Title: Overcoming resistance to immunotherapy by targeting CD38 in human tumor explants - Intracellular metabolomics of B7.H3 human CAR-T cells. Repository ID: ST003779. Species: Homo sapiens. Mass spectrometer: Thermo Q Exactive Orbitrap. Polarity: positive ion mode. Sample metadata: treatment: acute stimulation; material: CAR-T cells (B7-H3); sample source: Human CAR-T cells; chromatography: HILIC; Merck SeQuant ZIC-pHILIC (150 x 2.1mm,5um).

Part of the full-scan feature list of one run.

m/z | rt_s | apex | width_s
132.102 | 1046 | 3.8e6 | 11
165.087 | 1050 | 1.1e8 | 18
124.087 | 1054 | 3.5e6 | 5
128.958 | 1067 | 6.4e6 | 22
402.883 | 1068 | 2.0e7 | 18
658.775 | 1068 | 5.6e6 | 18
128.954 | 1069 | 6.4e8 | 24
234.918 | 1069 | 2.0e8 | 25
274.910 | 1069 | 1.8e8 | 23
340.882 | 1069 | 1.0e8 | 23
168.946 | 1069 | 6.8e7 | 26
380.874 | 1069 | 6.4e7 | 21
446.846 | 1069 | 4.2e7 | 21
318.900 | 1069 | 2.4e7 | 14
486.839 | 1069 | 2.4e7 | 20
552.811 | 1069 | 2.2e7 | 17
424.865 | 1069 | 2.1e7 | 18
208.939 | 1069 | 1.5e7 | 25
508.847 | 1069 | 1.1e7 | 13
486.865 | 1069 | 1.1e7 | 13
570.847 | 1069 | 1.0e7 | 18
530.830 | 1069 | 9.9e6 | 13
358.893 | 1069 | 8.4e6 | 20
592.829 | 1069 | 7.4e6 | 18
592.803 | 1069 | 6.6e6 | 20
526.884 | 1069 | 6.1e6 | 21
548.866 | 1069 | 6.0e6 | 22
632.848 | 1069 | 6.0e6 | 21
614.811 | 1069 | 5.8e6 | 13
716.830 | 1069 | 4.8e6 | 21
720.775 | 1069 | 4.4e6 | 11
420.867 | 1069 | 4.4e6 | 18
822.795 | 1069 | 4.1e6 | 20
354.895 | 1069 | 3.0e6 | 18
398.885 | 1069 | 2.8e6 | 20
760.793 | 1069 | 2.7e6 | 20
804.758 | 1069 | 2.7e6 | 16
764.739 | 1069 | 2.6e6 | 13
314.903 | 1071 | 8.4e6 | 20
782.776 | 1071 | 3.3e6 | 18
296.918 | 1073 | 9.7e6 | 21
464.883 | 1073 | 7.8e6 | 21
676.811 | 1073 | 6.4e6 | 18
636.793 | 1073 | 6.1e6 | 18
698.793 | 1073 | 5.9e6 | 17
738.812 | 1073 | 4.4e6 | 20
128.948 | 1073 | 4.3e6 | 16
252.928 | 1074 | 1.2e7 | 21
654.830 | 1074 | 7.4e6 | 18
800.813 | 1074 | 4.1e6 | 20
906.777 | 1074 | 2.9e6 | 20
884.795 | 1074 | 2.9e6 | 21
130.958 | 1076 | 3.6e6 | 12
212.936 | 1076 | 3.4e6 | 24
128.950 | 1081 | 7.7e6 | 5
128.959 | 1083 | 4.4e6 | 14
128.959 | 1086 | 2.9e6 | 6
250.892 | 1091 | 6.3e6 | 13
290.884 | 1091 | 4.8e6 | 13
356.856 | 1091 | 2.5e6 | 13
144.928 | 1096 | 2.6e7 | 16
184.920 | 1096 | 2.7e6 | 15
160.902 | 1097 | 7.3e6 | 6
160.902 | 1102 | 8.0e6 | 5
124.087 | 1120 | 4.6e6 | 5
118.086 | 1138 | 4.8e6 | 107
234.918 | 1138 | 3.9e6 | 7
274.911 | 1138 | 3.6e6 | 5
130.159 | 1138 | 3.4e6 | 76
124.087 | 1138 | 2.8e6 | 5
128.954 | 1158 | 7.9e6 | 42
171.113 | 1194 | 2.7e6 | 106
212.095 | 1195 | 1.5e7 | 81
132.102 | 1195 | 6.5e6 | 67
